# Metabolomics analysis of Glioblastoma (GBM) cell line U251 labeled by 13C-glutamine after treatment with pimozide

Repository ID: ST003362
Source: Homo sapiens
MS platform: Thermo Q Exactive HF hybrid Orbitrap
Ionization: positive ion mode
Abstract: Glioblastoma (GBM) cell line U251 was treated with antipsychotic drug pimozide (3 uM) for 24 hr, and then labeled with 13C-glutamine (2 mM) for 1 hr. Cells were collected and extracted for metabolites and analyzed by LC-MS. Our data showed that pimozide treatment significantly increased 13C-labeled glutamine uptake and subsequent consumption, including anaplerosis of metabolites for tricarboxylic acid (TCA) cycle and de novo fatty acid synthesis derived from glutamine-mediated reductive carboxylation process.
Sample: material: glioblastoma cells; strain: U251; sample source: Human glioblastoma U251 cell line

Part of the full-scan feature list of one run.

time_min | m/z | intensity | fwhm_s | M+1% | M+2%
5.55 | 136.061 | 1.8e7 | 3 | 6 | -
5.81 | 120.080 | 7.8e7 | 3 | - | -
5.81 | 166.086 | 1.9e8 | 3 | 10 | 1
5.81 | 121.084 | 6.8e6 | 3 | - | -
5.81 | 103.054 | 6.8e6 | 3 | 9 | -
5.81 | 131.049 | 1.8e6 | 3 | 10 | -
5.84 | 146.117 | 4.0e6 | 21 | - | -
5.84 | 61.028 | 1.6e6 | 27 | 2 | -
5.91 | 185.164 | 2.2e6 | 3 | 11 | -
5.92 | 132.101 | 1.2e8 | 3 | 7 | -
5.92 | 86.096 | 1.7e7 | 3 | 6 | -
5.92 | 228.099 | 2.0e6 | 6 | - | -
5.99 | 150.055 | 1.2e6 | 8 | - | -
6.00 | 168.065 | 1.9e6 | 9 | 9 | -
6.00 | 205.097 | 2.6e7 | 3 | 12 | 1
6.00 | 188.070 | 1.5e7 | 3 | - | -
6.01 | 189.074 | 1.8e6 | 3 | 6 | 2
6.01 | 118.086 | 5.5e7 | 5 | 6 | -
6.05 | 132.102 | 1.0e8 | 3 | 7 | -
6.05 | 86.096 | 1.9e7 | 3 | 6 | -
6.05 | 219.097 | 3.8e6 | 5 | - | -
6.06 | 241.079 | 2.0e6 | 8 | 9 | -
6.10 | 137.071 | 5.2e6 | 11 | - | -
6.11 | 167.092 | 2.3e6 | 4 | 7 | -
6.12 | 104.107 | 1.9e7 | 34 | - | -
6.17 | 150.058 | 4.9e7 | 3 | 5 | 5
6.17 | 104.053 | 2.2e6 | 3 | - | -
6.17 | 133.031 | 1.2e7 | 3 | 5 | 5
6.17 | 284.098 | 2.0e6 | 4 | 11 | -
6.18 | 268.103 | 7.0e6 | 9 | 11 | -
6.18 | 198.087 | 1.8e6 | 3 | 8 | -
6.19 | 237.196 | 1.8e6 | 2 | 6 | -
6.19 | 473.384 | 1.5e6 | 2 | 32 | 5
6.27 | 221.092 | 3.0e6 | 3 | 12 | 2
6.28 | 172.144 | 2.4e6 | 2 | 8 | 2
6.29 | 320.188 | 1.5e6 | 2 | 21 | 39
6.32 | 170.091 | 2.1e6 | 2 | 6 | 1
6.34 | 152.070 | 3.4e6 | 2 | 9 | -
6.35 | 170.081 | 5.0e7 | 2 | 9 | 1
6.35 | 130.086 | 1.8e6 | 3 | - | -
6.35 | 162.112 | 4.4e7 | 3 | 8 | 1
6.37 | 118.086 | 9.2e7 | 3 | 6 | -
6.37 | 72.081 | 2.1e7 | 3 | 5 | -
6.37 | 184.073 | 1.8e6 | 5 | - | -
6.41 | 157.097 | 1.5e6 | 4 | 8 | -
6.42 | 282.119 | 1.5e6 | 2 | - | -
6.43 | 116.070 | 5.5e8 | 3 | 6 | -
6.43 | 70.065 | 2.5e7 | 3 | 4 | -
6.43 | 231.133 | 7.9e6 | 3 | 12 | -
6.43 | 138.052 | 1.8e6 | 2 | - | -
6.43 | 154.026 | 1.7e6 | 3 | - | -
6.43 | 117.068 | 1.6e6 | 3 | - | -
6.45 | 131.118 | 5.4e6 | 2 | 7 | -
6.45 | 114.091 | 1.3e6 | 2 | - | -
6.49 | 114.066 | 1.3e7 | 2 | 4 | -
6.49 | 183.086 | 1.4e6 | 2 | 7 | -
6.52 | 153.090 | 2.3e6 | 2 | 5 | -
6.53 | 117.113 | 3.9e6 | 2 | 4 | -
6.53 | 60.064 | 1.5e6 | 6 | - | -
6.56 | 164.091 | 2.2e6 | 2 | 5 | 2
6.57 | 150.112 | 1.3e6 | 2 | 6 | -
6.58 | 180.105 | 1.6e6 | 2 | 5 | -
6.58 | 713.063 | 4.1e6 | 10 | 7 | 81
6.58 | 711.066 | 3.5e6 | 10 | 8 | -
6.58 | 717.057 | 1.9e6 | 10 | - | -
6.58 | 709.069 | 1.8e6 | 9 | 9 | -
6.60 | 198.097 | 9.1e6 | 1 | 7 | 1
6.60 | 176.055 | 1.7e6 | 1 | 6 | -
6.60 | 180.086 | 1.7e6 | 1 | - | -
6.60 | 363.154 | 1.3e6 | 1 | 23 | -
6.61 | 220.037 | 2.2e6 | 1 | 13 | 7
6.61 | 203.052 | 2.1e6 | 1 | - | -
6.61 | 182.081 | 1.2e8 | 2 | 10 | 1
6.61 | 116.070 | 1.3e7 | 2 | - | -
6.61 | 123.044 | 6.4e6 | 2 | 7 | -
6.61 | 165.054 | 1.9e7 | 2 | 10 | 1
6.61 | 136.075 | 1.7e7 | 2 | 8 | -
6.61 | 119.049 | 3.4e6 | 2 | 8 | -
6.61 | 228.099 | 3.3e6 | 2 | - | -
6.61 | 147.044 | 3.2e6 | 2 | 10 | -
6.61 | 218.138 | 2.3e6 | 11 | 11 | -
6.61 | 91.054 | 1.6e6 | 2 | 7 | -
6.61 | 95.049 | 1.4e6 | 2 | 8 | -
6.61 | 162.112 | 9.8e6 | 3 | 7 | 1
6.64 | 309.137 | 9.5e6 | 5 | 16 | 4
6.64 | 188.074 | 1.5e6 | 5 | - | -
6.64 | 188.103 | 6.7e6 | 3 | 7 | 1
6.76 | 282.048 | 1.3e6 | 3 | 10 | 7
6.77 | 287.088 | 1.7e6 | 10 | 12 | 7
6.77 | 345.130 | 1.2e6 | 9 | - | -
6.78 | 228.099 | 5.2e6 | 6 | - | -
6.79 | 146.092 | 2.0e6 | 3 | 6 | -
6.79 | 141.066 | 5.6e6 | 3 | 7 | 1
6.83 | 132.065 | 1.3e6 | 2 | - | -
6.84 | 265.111 | 1.6e8 | 2 | 14 | 4
6.84 | 144.047 | 7.4e6 | 2 | 8 | 4
6.84 | 288.888 | 4.0e6 | 1 | - | -
6.84 | 274.873 | 3.0e6 | 1 | - | -
6.84 | 302.904 | 1.7e6 | 1 | - | -
6.84 | 220.901 | 1.4e6 | 1 | - | -
6.85 | 122.924 | 2.4e7 | 1 | 1 | 15
6.85 | 122.071 | 2.0e7 | 2 | 7 | -
6.85 | 272.914 | 1.3e7 | 1 | 5 | 12
6.85 | 136.940 | 1.1e7 | 1 | 2 | 16
6.85 | 204.927 | 9.1e6 | 1 | 3 | 13
6.85 | 258.899 | 8.2e6 | 1 | 4 | 16
6.85 | 286.930 | 6.0e6 | 1 | 6 | 14
6.85 | 354.917 | 4.8e6 | 1 | 8 | 17
6.85 | 218.943 | 4.8e6 | 1 | - | -
6.85 | 190.912 | 4.4e6 | 1 | - | -
6.85 | 340.901 | 4.3e6 | 1 | 6 | 16
6.85 | 422.905 | 3.8e6 | 1 | 7 | 14
6.85 | 436.920 | 2.8e6 | 1 | 9 | 16
6.85 | 368.932 | 2.7e6 | 1 | 7 | 13
6.85 | 408.889 | 2.3e6 | 1 | - | -
6.85 | 490.892 | 2.1e6 | 1 | 9 | 15
6.85 | 370.890 | 2.0e6 | 1 | - | -
6.85 | 356.875 | 1.7e6 | 1 | - | -
6.85 | 438.878 | 1.7e6 | 1 | - | -
6.85 | 424.863 | 1.3e6 | 1 | - | -
6.85 | 506.865 | 1.3e6 | 1 | - | -
6.85 | 518.924 | 1.3e6 | 1 | - | -
6.85 | 326.885 | 1.2e6 | 1 | - | -
6.85 | 256.940 | 2.7e7 | 1 | 5 | 8
6.85 | 188.953 | 1.0e7 | 1 | 4 | 8
6.85 | 202.969 | 7.4e6 | 1 | 5 | 7
6.85 | 106.950 | 7.4e6 | 1 | - | -
6.85 | 120.966 | 5.5e6 | 1 | - | -
6.85 | 174.938 | 3.8e6 | 1 | - | -
6.85 | 504.908 | 2.1e6 | 1 | 12 | 17
6.85 | 139.098 | 1.7e6 | 1 | - | -
6.85 | 572.894 | 1.2e6 | 1 | - | -
6.85 | 242.925 | 1.6e7 | 1 | 4 | 8
6.85 | 270.956 | 1.4e7 | 1 | 6 | 7
6.85 | 338.943 | 8.0e6 | 1 | 7 | 9
6.85 | 324.927 | 5.8e6 | 1 | 6 | 7
6.85 | 406.930 | 5.3e6 | 1 | 8 | 8
6.85 | 352.958 | 4.8e6 | 1 | 8 | 8
6.85 | 420.946 | 4.7e6 | 1 | 9 | 9
6.85 | 488.934 | 3.2e6 | 1 | 8 | 12
6.85 | 392.915 | 3.1e6 | 1 | - | -
6.85 | 474.918 | 2.9e6 | 1 | 9 | 9
6.85 | 284.972 | 2.5e6 | 1 | 8 | 10
6.85 | 502.950 | 2.1e6 | 1 | 9 | 12
6.85 | 434.962 | 1.8e6 | 1 | 14 | 9
6.85 | 556.920 | 1.6e6 | 1 | 17 | -
6.85 | 310.912 | 1.6e6 | 1 | - | -
6.85 | 64.016 | 1.4e6 | 2 | - | -
6.85 | 163.097 | 1.3e6 | 1 | - | -
6.85 | 140.081 | 1.3e6 | 1 | - | -
6.85 | 90.976 | 4.1e7 | 1 | 1 | 1
6.85 | 104.992 | 4.0e7 | 1 | 2 | 1
6.85 | 240.967 | 3.5e7 | 1 | 5 | 1
6.85 | 172.979 | 2.2e7 | 1 | 4 | 1
6.85 | 254.982 | 2.2e7 | 1 | 6 | -
6.85 | 226.951 | 1.8e7 | 1 | 3 | 1
6.85 | 186.995 | 1.5e7 | 1 | 5 | 1
6.85 | 158.964 | 8.0e6 | 1 | - | -
6.85 | 322.969 | 7.3e6 | 1 | 8 | -
6.85 | 390.957 | 5.6e6 | 1 | 8 | -
6.85 | 404.972 | 5.3e6 | 1 | 10 | -
6.85 | 336.985 | 5.1e6 | 1 | 8 | -
6.85 | 308.954 | 4.5e6 | 1 | 7 | -
6.85 | 268.998 | 4.1e6 | 1 | 7 | -
6.85 | 472.960 | 3.7e6 | 1 | 12 | -
6.85 | 458.944 | 2.8e6 | 1 | 8 | -
6.85 | 376.941 | 2.7e6 | 1 | 8 | -
6.85 | 486.976 | 2.5e6 | 1 | 15 | -
6.85 | 418.988 | 2.4e6 | 1 | 12 | -
6.85 | 554.962 | 1.7e6 | 1 | 14 | -
6.85 | 540.948 | 1.7e6 | 1 | - | -
6.85 | 570.936 | 1.3e6 | 1 | - | -
6.85 | 351.000 | 1.3e6 | 1 | - | -
6.85 | 526.931 | 1.3e6 | 1 | - | -
6.85 | 444.929 | 1.3e6 | 1 | - | -
6.86 | 60.056 | 1.2e7 | 1 | 2 | -
6.87 | 147.168 | 1.3e6 | 8 | - | -
6.88 | 132.076 | 1.3e8 | 2 | 4 | -
6.88 | 146.165 | 1.8e7 | 8 | - | -
6.88 | 170.032 | 1.1e7 | 2 | 4 | 7
6.88 | 129.138 | 2.2e6 | 9 | - | -
6.88 | 192.014 | 1.7e6 | 4 | - | -
6.88 | 133.074 | 1.5e6 | 2 | - | -
6.88 | 228.099 | 1.4e6 | 4 | 9 | -
6.88 | 154.058 | 1.4e7 | 3 | 5 | -
6.88 | 136.048 | 7.1e6 | 3 | 4 | -
6.88 | 176.040 | 4.9e6 | 3 | - | -
6.88 | 203.223 | 8.7e6 | 14 | 11 | -
6.90 | 126.022 | 4.3e6 | 3 | 2 | 5
6.90 | 169.985 | 2.9e6 | 3 | 2 | 5
6.90 | 148.004 | 1.8e6 | 3 | - | -
6.90 | 149.992 | 1.3e6 | 3 | - | -
6.91 | 134.019 | 1.7e7 | 3 | - | -
6.91 | 298.024 | 1.6e6 | 3 | - | -
6.91 | 90.055 | 1.2e7 | 3 | 3 | -
6.91 | 269.993 | 3.0e6 | 3 | 6 | -
6.92 | 284.009 | 4.2e6 | 3 | 7 | -
6.92 | 120.065 | 6.8e6 | 3 | 5 | -
6.92 | 300.003 | 1.7e6 | 3 | 7 | -
6.92 | 391.121 | 1.2e6 | 2 | 14 | -
